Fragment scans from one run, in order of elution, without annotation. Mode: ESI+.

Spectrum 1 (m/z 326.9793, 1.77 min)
101.0016|282 161.1734|113 183.1199|152 243.2101|115 246.9356|257
247.9475|115 248.9262|242 264.9481|161 267.2098|344 267.2690|132
269.9408|169 285.2230|117 285.2808|1000 286.2834|136 303.2873|154
324.9515|180 325.1497|127 325.2169|196

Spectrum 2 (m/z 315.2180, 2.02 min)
152.9531|365 158.9198|270 162.9721|562 207.1018|401 214.1549|321
224.2163|314 232.0314|489 235.1278|277 238.0543|431 240.9906|861
256.9016|285 256.9547|526 257.9585|555 259.0913|299 275.9905|314
293.9010|321 293.9454|394 313.2148|1000

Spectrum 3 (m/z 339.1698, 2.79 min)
111.0863|169 121.0259|103 126.0603|103 161.0978|103 219.1004|110
221.0544|116 232.1058|128 245.0918|105 245.1573|100 263.1569|98
277.1048|267 279.1198|203 286.0866|100 320.0963|100 321.1720|246
337.1174|200 337.1607|1000 337.2032|112

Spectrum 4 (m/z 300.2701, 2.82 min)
117.0696|278 140.1442|925 151.0719|417 157.0367|305 176.1609|283
194.0845|342 219.0984|1000 220.1028|508 235.1626|599 240.2463|305
240.9869|438 263.1252|278 263.1599|861 275.1937|326 275.7665|305
279.1563|299 281.0764|310 283.1618|444

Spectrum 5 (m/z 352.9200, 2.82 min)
91.0568|100 193.0849|146 221.1432|113 237.1101|283 260.9727|113
262.9666|146 263.1686|156 272.9985|209 274.0106|218 279.1611|109
288.9992|104 295.1130|315 306.0060|161 337.1560|106 337.9053|472
338.8944|207 339.9016|1000 351.1397|269

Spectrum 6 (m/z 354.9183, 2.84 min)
163.0562|23 195.0655|28 237.1084|95 260.9594|25 261.9796|24
262.9565|27 273.0011|66 274.0079|34 276.0052|44 295.1171|90
321.1735|26 337.1638|69 337.9091|90 339.9043|99 341.8967|66
352.9277|1000 353.1588|115 353.2239|28

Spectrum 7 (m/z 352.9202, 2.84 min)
117.0716|109 151.0811|110 195.1142|115 237.1081|186 273.0022|376
274.0063|242 275.0044|178 276.0067|112 295.1162|231 306.0005|115
335.1540|120 337.9064|695 338.1555|145 338.9072|165 339.9016|1000
340.8981|117 351.1415|143 351.1778|119

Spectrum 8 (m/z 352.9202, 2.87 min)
167.0744|67 180.0661|91 195.0958|136 242.1748|67 260.9889|68
273.0018|382 274.0080|154 275.0013|260 276.0067|129 293.0990|123
295.1165|88 305.9964|73 337.1646|164 337.9048|600 339.9020|1000
340.9071|196 351.1406|147 351.2182|83

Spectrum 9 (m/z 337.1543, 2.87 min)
135.0804|194 140.0474|184 141.0715|168 165.0522|242 179.0698|281
205.0908|161 206.0210|174 209.0757|168 219.0985|329 231.1475|177
233.1375|184 243.1265|200 272.9346|168 275.1649|300 277.1036|1000
313.0509|190 319.1497|332 335.1437|468

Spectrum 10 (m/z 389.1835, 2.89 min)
167.0886|259 183.0688|172 195.0837|161 205.0860|257 205.1306|235
213.0355|183 217.1216|158 245.0886|161 272.1329|161 281.1054|178
327.1414|197 342.1308|189 345.0961|164 369.1552|199 371.1792|178
386.2118|218 387.1763|1000 387.2361|208

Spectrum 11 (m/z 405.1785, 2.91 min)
179.0724|286 201.0849|249 205.0823|321 225.0729|249 237.1088|311
247.0921|252 274.1262|234 301.1398|234 303.1557|252 306.1838|293
319.1112|252 329.1332|230 358.1289|302 359.1397|480 361.1596|249
387.1805|221 402.9149|632 403.1700|1000

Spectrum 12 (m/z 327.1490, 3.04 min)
137.0956|737 145.0611|632 173.1312|922 187.1086|645 195.0526|711
199.0426|711 201.1229|658 216.0878|790 243.1837|750 249.1464|908
251.1241|645 258.0454|645 286.0866|724 286.2448|684 287.1199|1000
310.0912|684 311.1524|645 325.2023|750

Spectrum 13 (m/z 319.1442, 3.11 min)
143.0832|365 153.0542|490 163.0728|457 165.0507|937 201.1265|500
205.0851|524 220.1072|606 231.0980|505 233.1247|384 261.1077|865
287.1616|519 299.1936|452 300.2098|356 301.2150|365 303.1575|471
304.1629|365 317.1358|408 317.2119|1000

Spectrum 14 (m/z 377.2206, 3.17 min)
107.0502|114 133.0655|158 145.1067|128 151.0764|124 161.0954|124
173.0581|152 181.0221|156 202.0725|116 231.1437|178 232.1088|164
241.0861|197 275.1324|126 317.2106|158 343.2217|124 344.1648|146
359.2074|158 375.1762|347 375.2161|1000

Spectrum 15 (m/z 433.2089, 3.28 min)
119.0872|147 139.0388|147 182.0926|192 185.1319|149 203.1047|182
235.1312|182 249.1070|203 261.1234|157 344.1927|215 347.1418|177
354.1718|185 355.1488|190 355.1858|177 358.1202|165 385.1589|301
409.1784|149 417.2194|200 431.2386|1000

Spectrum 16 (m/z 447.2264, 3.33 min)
171.1234|667 177.0486|750 177.0903|907 200.0462|656 201.0850|646
228.1377|719 245.1822|636 299.2001|771 308.1337|844 315.1568|740
319.1493|677 370.2087|636 373.2004|802 414.1892|740 429.2311|792
430.2277|813 444.2376|730 445.1832|1000

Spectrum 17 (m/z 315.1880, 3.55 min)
107.0880|230 129.0714|181 149.0944|127 155.0861|140 157.1013|166
169.0982|179 183.1181|127 199.1588|144 201.1240|169 243.1382|210
251.1812|136 257.1492|201 261.1640|140 279.1732|157 281.1858|150
297.1828|1000 298.1900|186 313.1769|203

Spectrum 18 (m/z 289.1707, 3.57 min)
110.9711|554 131.0881|609 137.1000|591 147.1155|809 159.0806|691
171.1158|736 183.1526|536 185.1024|618 189.0894|554 199.1113|755
201.0978|636 211.1085|645 213.1579|764 260.1601|682 271.1727|809
273.1849|827 273.2153|745 287.0876|1000

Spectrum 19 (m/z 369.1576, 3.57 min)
119.0874|380 159.1162|357 176.9864|434 199.1130|364 201.0470|450
206.1585|380 209.0518|380 222.0826|364 231.1013|473 243.0680|395
267.1400|1000 282.2757|434 287.1673|357 289.1749|465 301.2108|558
309.1462|675 325.1395|481 351.2209|372

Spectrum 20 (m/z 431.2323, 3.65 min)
157.0965|449 159.1172|376 195.0933|351 196.0997|412 213.1692|370
217.0865|351 223.1344|891 228.1438|388 271.1048|376 325.1496|473
342.1125|345 353.2561|351 355.1874|1000 356.1900|473 373.1670|509
413.2342|891 414.2287|376 415.2060|357

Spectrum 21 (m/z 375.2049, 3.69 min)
150.0666|245 155.0842|230 191.0683|552 192.0726|275 206.0929|275
228.1130|221 231.0992|630 231.1365|364 246.1231|967 247.1261|245
259.1273|221 263.1283|224 269.1187|328 287.1244|1000 288.1246|370
331.2005|212 355.1847|302 373.1967|668

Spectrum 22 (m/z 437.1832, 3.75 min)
115.0668|345 130.0371|369 147.1175|315 153.0197|298 181.0948|292
203.1031|310 289.0696|304 349.1621|357 362.1649|298 363.1754|298
372.2903|315 381.1708|327 389.2326|327 406.2341|470 434.2971|339
434.8937|482 435.2267|1000 435.2783|310

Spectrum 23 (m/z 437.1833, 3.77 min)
115.0392|301 157.9833|333 170.1121|317 193.0848|306 198.0953|339
227.1216|317 231.1446|372 232.1168|317 257.1414|295 268.1320|530
347.1732|350 357.1930|426 363.1547|306 380.1802|1000 389.2216|306
406.2331|361 434.2889|388 435.2323|656

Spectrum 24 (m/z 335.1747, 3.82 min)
107.0831|699 118.0795|447 124.0861|488 134.1061|748 143.0866|471
147.0767|504 159.0833|634 159.1237|447 201.1276|609 211.1146|585
220.9791|504 250.0991|520 267.1006|463 287.1985|471 299.2085|488
315.1958|471 333.1734|683 333.2052|1000

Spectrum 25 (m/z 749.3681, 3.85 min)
173.0500|17 201.0072|20 267.0923|19 291.0868|23 292.1403|20
305.1761|17 335.1832|122 336.1874|25 347.1370|21 351.1718|18
403.2129|19 436.0965|18 437.1920|1000 438.1968|263 439.1986|58
449.0870|18 463.2883|19 506.2731|18

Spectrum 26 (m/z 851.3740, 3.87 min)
217.0073|97 228.0655|83 231.0961|84 299.1071|93 312.1607|86
323.1835|104 335.1873|86 355.1850|115 422.1325|84 437.1937|1000
438.1975|407 453.2243|92 485.2085|83 502.2822|86 503.0720|109
557.1379|86 577.2335|90 849.4482|84

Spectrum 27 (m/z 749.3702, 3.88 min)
249.0647|67 253.1043|79 281.0995|67 334.2002|64 335.1844|457
336.1909|93 337.1793|78 353.2186|90 356.1962|67 373.2169|85
378.0770|70 381.1742|81 437.1924|1000 438.1960|397 439.2007|161
485.2362|68 620.3058|74 745.3763|74

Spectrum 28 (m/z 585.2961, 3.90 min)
147.0759|68 161.0545|43 164.0791|82 195.0644|32 203.1007|38
205.0847|134 245.0763|43 245.1146|330 246.1150|57 287.1620|177
288.1709|89 303.1267|48 305.1728|1000 306.1794|107 321.1325|44
335.1785|61 550.3334|32 585.2941|47

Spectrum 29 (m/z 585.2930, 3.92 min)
147.0766|114 165.0217|53 205.0839|359 206.0886|80 217.1228|80
235.0735|57 244.1158|54 245.0420|53 245.1131|337 250.9245|50
287.1611|151 288.1600|54 293.1108|57 305.1310|56 305.1721|1000
306.1754|229 340.1583|68 548.4023|56

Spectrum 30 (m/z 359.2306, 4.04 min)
99.0454|146 122.0836|161 133.0643|254 188.1147|186 195.0341|155
205.0427|177 211.0768|186 219.1031|143 238.9957|143 249.1656|167
267.2278|139 303.1224|186 307.2718|158 315.2031|143 321.1339|285
325.1813|242 340.2052|139 357.2029|1000

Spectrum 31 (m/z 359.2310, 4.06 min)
123.1148|109 129.0543|111 133.0675|107 187.0516|109 193.1236|109
196.1445|116 213.0480|120 229.1619|127 230.0900|122 236.1244|114
260.1664|114 298.0971|116 329.1878|122 333.0736|127 339.1498|157
355.1892|507 356.1981|177 357.2038|1000

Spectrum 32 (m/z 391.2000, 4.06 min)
149.0245|139 151.0341|141 157.0717|110 191.0651|114 191.1044|102
193.0877|138 199.0747|217 229.1159|127 231.0981|275 232.1033|131
259.1637|92 268.1720|98 285.1104|204 287.1617|263 303.1221|1000
304.1290|134 357.2024|168 389.1880|144

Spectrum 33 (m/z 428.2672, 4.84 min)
123.1015|469 125.0958|459 125.9955|487 155.0329|450 181.1192|1000
184.1260|522 201.1284|469 201.1597|450 217.1687|469 229.1241|532
233.1246|450 253.1931|487 286.1641|496 325.1711|522 325.2132|793
339.1411|478 369.2383|613 425.2501|532

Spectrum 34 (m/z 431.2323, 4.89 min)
125.0980|773 139.1128|1000 173.0955|622 175.0752|563 181.1180|731
182.1276|664 185.1292|722 188.1187|807 219.0984|622 219.1233|470
222.1326|479 226.9483|470 233.1217|622 253.1306|470 276.1597|479
303.1566|647 325.1821|596 428.7455|748

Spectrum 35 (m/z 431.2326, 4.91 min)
123.0824|349 125.0962|478 134.0877|229 139.1132|506 163.0737|237
173.0965|317 181.1233|1000 191.1031|635 213.1298|301 222.1285|398
242.1689|241 251.1262|422 295.1281|305 303.1599|466 317.1812|301
369.2447|249 395.3589|237 413.2256|261

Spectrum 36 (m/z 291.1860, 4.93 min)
97.0687|220 105.0724|208 113.1072|224 131.0859|196 140.1055|364
146.1179|212 147.1180|200 160.1341|1000 161.1335|196 177.0924|200
195.0703|180 235.0433|204 258.1098|192 259.0796|248 273.2118|932
289.1180|180 289.1481|192 289.1749|496

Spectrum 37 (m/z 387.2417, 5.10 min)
119.0851|529 153.0544|540 155.0826|529 171.8532|540 175.0324|770
219.1441|690 229.1580|621 287.1548|609 299.1349|552 317.9045|586
327.2339|1000 331.3650|621 340.8770|540 341.2040|563 357.2023|540
371.2300|816 385.2270|736 385.2592|586

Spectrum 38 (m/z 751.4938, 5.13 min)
134.0898|98 241.1134|66 244.0986|74 304.8964|85 326.3694|82
327.2272|325 328.2365|69 337.1607|74 349.1716|85 387.2489|1000
388.2575|250 389.2620|69 392.3173|70 504.9390|70 655.4926|70
659.8359|67 663.2245|80 715.9419|82

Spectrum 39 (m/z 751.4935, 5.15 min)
226.9506|27 237.1315|25 311.1595|25 327.2293|123 328.2364|50
356.9078|24 384.2745|27 387.2498|1000 388.2528|347 389.2581|52
392.2542|40 450.1887|25 507.1200|26 517.0187|32 548.8823|27
581.3628|28 618.7704|25 661.1615|25

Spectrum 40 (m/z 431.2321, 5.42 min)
125.0949|547 135.0137|467 147.0855|520 148.0925|367 149.0969|393
163.1119|1000 164.1131|533 165.1243|373 197.1299|373 261.1211|400
263.1091|494 277.1391|527 304.1628|494 357.2068|400 360.2260|387
361.3790|400 374.2104|393 429.2585|500

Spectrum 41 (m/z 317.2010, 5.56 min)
107.0501|124 109.1067|105 121.0652|103 149.0989|93 167.0732|115
186.7766|93 218.1278|171 221.1489|99 233.1610|97 257.1510|95
270.1373|95 296.1347|95 299.1984|169 313.0052|118 314.9906|99
315.1424|142 315.1605|97 315.2255|1000

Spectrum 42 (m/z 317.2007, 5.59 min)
107.0480|100 107.0830|100 117.0674|111 119.0824|117 129.0519|126
129.0678|117 131.0833|106 135.0064|130 147.1177|100 159.1159|104
169.1168|115 173.1417|102 185.1004|123 218.1199|100 234.1314|147
253.2183|113 315.1555|128 315.2237|1000

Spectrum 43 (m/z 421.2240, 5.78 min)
130.9695|723 146.9633|677 170.0603|877 193.9819|769 204.0804|769
209.1207|677 241.0366|939 241.1386|708 242.0883|692 281.1631|862
293.1756|677 317.2130|708 344.2399|708 345.2155|862 385.2350|1000
389.2021|739 390.1961|800 419.2020|754

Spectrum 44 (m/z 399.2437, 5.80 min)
113.0210|216 161.1338|173 171.1181|265 199.1455|144 211.1108|272
214.1383|166 241.1230|144 247.1435|160 253.1641|222 259.1336|251
281.1523|222 295.1909|550 296.1903|144 311.1940|161 339.2353|158
367.2301|185 379.2799|171 397.2914|1000

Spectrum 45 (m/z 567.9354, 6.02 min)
112.0219|265 122.0572|260 146.1059|214 165.0500|281 192.9330|240
217.0546|265 226.9539|500 230.9241|219 287.0809|250 323.2319|260
430.9056|326 492.1076|209 521.6682|219 529.9733|500 531.9733|475
535.1915|209 548.7665|209 565.9508|1000

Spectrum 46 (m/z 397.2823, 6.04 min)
129.0681|140 132.9932|153 134.9628|129 183.0909|121 235.1532|121
251.0921|129 261.1821|115 267.1574|1000 268.1629|121 268.3190|148
269.1673|123 272.1699|118 273.1885|134 282.2760|118 296.3058|175
339.2187|121 377.2193|140 395.2767|164

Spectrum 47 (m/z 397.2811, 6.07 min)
128.9551|217 149.0313|187 154.0832|234 164.9990|221 174.1334|187
181.0821|234 217.1545|234 226.1376|230 239.0605|196 254.1636|187
267.1580|1000 294.0013|209 318.9279|230 319.0523|213 338.9219|209
382.3155|192 395.2680|226 395.4034|204

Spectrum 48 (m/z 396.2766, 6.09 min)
139.1118|476 142.0804|781 147.1203|573 148.8756|659 167.0374|561
193.1264|439 197.9268|695 243.1269|488 262.0928|561 267.1546|1000
325.2278|525 329.2348|525 338.3099|476 353.1699|500 365.2059|671
376.3110|549 393.2181|927 394.2098|683

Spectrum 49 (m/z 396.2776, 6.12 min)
48.0294|546 117.0697|546 121.0632|505 147.0841|526 171.0637|464
201.0441|526 207.0367|454 229.0407|443 244.9301|443 267.1590|557
315.8853|454 316.8092|474 334.2698|536 338.8959|588 393.2070|1000
394.2234|753 394.2571|681 394.7383|546

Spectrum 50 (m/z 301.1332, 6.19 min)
105.0743|596 128.0749|495 136.9722|454 149.1379|616 157.1040|1000
177.0868|565 183.1263|464 199.0286|565 212.9979|555 213.1605|475
223.1662|434 245.0794|697 258.2746|737 267.2047|464 267.9209|444
283.0483|444 284.1544|434 299.3045|475

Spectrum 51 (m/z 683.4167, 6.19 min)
139.0295|828 185.0968|781 213.1170|594 214.1205|1000 259.1111|656
268.9546|844 279.8165|625 305.1749|766 343.1956|562 345.2006|907
406.3763|641 407.2876|625 411.1686|641 429.8426|594 475.9377|594
639.9440|625 647.3307|750 663.4715|578

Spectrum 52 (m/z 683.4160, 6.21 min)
130.0940|610 137.0210|610 158.9628|558 176.0369|571 205.1051|662
225.1087|546 226.9518|584 320.0191|649 414.9665|584 436.2118|571
476.0938|688 513.6841|688 597.3238|1000 601.2813|597 618.8143|558
649.4233|688 655.7173|597 680.4784|1000

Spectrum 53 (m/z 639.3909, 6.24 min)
147.9978|831 175.1088|763 184.1018|745 202.0866|1000 271.0706|763
321.2061|831 337.1028|763 356.1537|797 359.1836|898 366.9002|763
367.2968|881 380.3596|745 432.7980|797 433.0382|779 523.2690|831
529.7902|864 554.9373|763 555.2749|915

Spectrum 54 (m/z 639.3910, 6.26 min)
215.1181|317 226.9533|1000 244.1212|338 247.2438|351 261.1017|338
301.1420|297 304.2306|358 360.9062|331 368.9431|331 373.1947|297
396.7539|311 473.9392|304 530.2401|338 553.2984|365 564.2929|338
582.4922|338 623.3148|317 636.4476|405

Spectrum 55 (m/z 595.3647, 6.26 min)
158.9657|797 169.0887|746 195.0981|763 209.0347|983 228.1142|932
284.1851|831 290.0731|932 303.1381|780 322.8745|712 323.9231|797
331.1953|712 392.2240|712 510.2834|1000 520.9143|831 575.3859|746
575.7393|780 593.4370|848 593.8346|814

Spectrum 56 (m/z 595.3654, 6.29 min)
133.0575|575 149.0629|671 175.1302|603 221.0696|575 227.1264|589
286.9227|644 331.2302|671 344.2037|630 358.2155|603 382.9540|630
427.0259|603 460.8596|630 510.2912|644 529.2188|658 540.7728|740
551.8063|575 592.4824|1000 593.3066|603

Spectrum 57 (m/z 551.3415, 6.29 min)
129.0862|520 141.0529|640 142.0593|560 185.0750|653 199.0880|587
250.1627|627 262.8638|760 266.0030|600 279.1584|520 287.1689|613
303.1555|533 331.0433|547 351.1691|533 388.1631|507 462.7971|520
465.2519|1000 490.2776|507 537.1182|507

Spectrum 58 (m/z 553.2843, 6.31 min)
117.0785|38 127.0390|34 153.8956|48 200.9740|32 243.1150|39
253.0830|34 289.1352|30 309.1171|31 351.8521|30 359.2297|30
392.8671|29 448.8440|36 464.1727|36 467.2478|30 469.1943|30
493.2923|32 535.7219|31 551.3557|1000

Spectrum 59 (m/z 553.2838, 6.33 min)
147.1205|26 155.0705|30 199.0933|60 200.0890|23 220.1061|23
259.1150|27 283.9974|23 295.1868|22 343.1265|24 351.2139|26
372.8989|28 425.2176|63 430.9006|26 439.0233|27 465.2390|37
539.2699|24 543.7575|24 551.3580|1000

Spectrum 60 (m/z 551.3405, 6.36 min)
165.9846|567 200.0945|555 230.1084|611 233.0764|544 246.1278|611
259.1102|578 270.9845|567 275.1162|622 287.1476|555 292.1104|633
307.1464|611 339.0500|567 465.2474|1000 466.2498|555 483.0485|633
505.2046|589 527.0004|555 548.4032|544

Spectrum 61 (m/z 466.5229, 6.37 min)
114.0107|92 134.0961|374 143.0224|141 145.0223|95 182.9963|143
188.0502|167 189.0660|117 190.0460|157 206.9996|92 208.9959|293
219.0954|1000 219.1359|97 220.1004|289 221.0919|267 244.9722|297
246.9694|95 463.3006|383 464.3015|251

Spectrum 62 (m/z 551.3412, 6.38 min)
111.0424|1000 135.0968|475 155.0651|485 156.0732|475 202.0925|455
226.9522|515 251.1770|505 266.1650|495 267.2018|485 271.1658|556
370.9065|495 425.2189|505 434.8959|465 465.2459|566 470.0000|535
480.0240|465 483.1423|656 485.0457|455

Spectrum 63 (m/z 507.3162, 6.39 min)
155.0705|738 184.1139|939 210.9582|984 243.1192|738 251.1928|785
278.1049|646 341.2375|800 381.1836|615 382.1847|646 383.1016|816
404.3613|677 420.2666|692 421.2253|661 433.2498|1000 468.2973|831
505.3250|631 505.3787|631 505.4593|631

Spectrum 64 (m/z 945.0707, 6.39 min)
165.0985|72 188.0629|79 265.9703|72 275.2382|74 354.1496|81
447.0654|799 448.0665|276 449.0639|607 450.0618|156 451.0486|132
483.0429|758 484.0503|403 485.0417|1000 486.0385|297 487.0390|413
505.1774|75 534.0226|78 578.7704|74

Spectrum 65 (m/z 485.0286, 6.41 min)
165.0882|174 177.1135|105 186.0567|84 188.0506|129 209.9995|82
241.0869|90 317.8692|82 359.2105|147 391.1247|89 404.8416|97
419.7362|99 428.9150|89 447.0635|1000 448.0722|401 449.0635|759
450.0694|405 482.2539|84 483.0434|963

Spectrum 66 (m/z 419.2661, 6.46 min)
90.9771|811 106.0703|741 147.0817|811 147.1131|672 185.0808|655
223.1248|811 233.0368|811 251.8145|793 257.1577|707 279.0516|620
293.1330|689 329.1699|672 329.6973|1000 337.1286|655 353.1930|672
358.1323|620 387.1830|620 417.1533|724

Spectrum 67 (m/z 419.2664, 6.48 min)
94.9780|962 139.9722|698 142.0638|849 158.9630|944 166.0844|925
185.0238|661 194.9283|717 217.1043|661 230.0688|1000 243.1051|887
260.9952|944 261.1077|661 402.3186|717 413.6625|774 416.4033|944
417.1532|755 417.2444|698

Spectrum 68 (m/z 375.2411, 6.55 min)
120.0818|345 122.0936|1000 123.0396|360 123.1147|317 129.0451|273
178.9481|281 215.1434|281 259.1929|374 276.1809|302 277.1924|360
303.0787|309 332.2238|266 335.0192|331 337.0220|288 372.2850|518
372.3483|396 373.1859|367 373.2868|640

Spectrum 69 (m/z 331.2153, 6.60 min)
139.0228|500 173.1290|608 191.1377|676 192.9414|486 205.1141|514
213.0796|649 270.1313|608 270.3111|1000 272.2945|662 283.2867|527
285.8718|635 288.1409|622 305.1754|486 312.2915|595 312.9953|554
329.0781|486 329.1160|500 329.2689|595

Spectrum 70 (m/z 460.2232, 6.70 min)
146.0684|1000 147.0734|161 211.1057|97 212.8471|101 238.0797|95
256.9599|95 257.9531|82 265.1400|84 283.2596|97 327.9254|77
335.8983|93 337.1555|940 338.1609|492 338.1928|77 339.1662|80
415.1415|80 440.2788|86 450.3877|84

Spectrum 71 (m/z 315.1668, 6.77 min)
125.0551|252 135.0012|224 137.0916|299 145.0353|272 169.0451|292
221.1529|279 230.8824|279 237.1394|299 237.1876|333 239.0887|265
248.9088|286 249.9208|259 266.9066|327 283.2873|354 296.2869|197
298.1489|286 313.2064|1000

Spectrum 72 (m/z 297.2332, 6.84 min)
123.0773|609 158.9629|884 160.1345|536 191.0192|652 199.0793|579
208.9396|1000 219.1011|797 226.9573|768 245.2366|681 251.0761|841
257.2539|696 258.2592|681 261.2237|753 268.9973|609 275.2660|782
279.2293|681 295.1350|652 295.2342|725

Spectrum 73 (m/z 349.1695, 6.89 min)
151.0031|929 156.1377|768 179.0016|822 197.9800|643 206.1069|732
245.9433|1000 249.9168|661 264.9714|714 270.3142|714 282.9088|857
288.2115|643 305.2203|750 309.0534|965 309.2040|750 321.1491|732
326.1436|857 329.9971|768 333.2226|643

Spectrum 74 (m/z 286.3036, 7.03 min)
141.0667|163 143.9628|129 144.0416|132 156.0007|119 166.9805|141
178.1636|157 179.1452|160 202.0185|141 207.8073|141 239.2507|166
239.9315|154 242.9124|138 247.1304|125 248.1232|157 268.3003|263
272.3102|201 284.2959|188 284.3296|1000

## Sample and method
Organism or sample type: Cyanobacteria
Mass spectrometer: maXis
Preparation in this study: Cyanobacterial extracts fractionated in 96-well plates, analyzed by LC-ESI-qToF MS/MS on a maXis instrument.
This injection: method: LC-ESI-qToF MS/MS, maXis
Project: Cyanobacteria
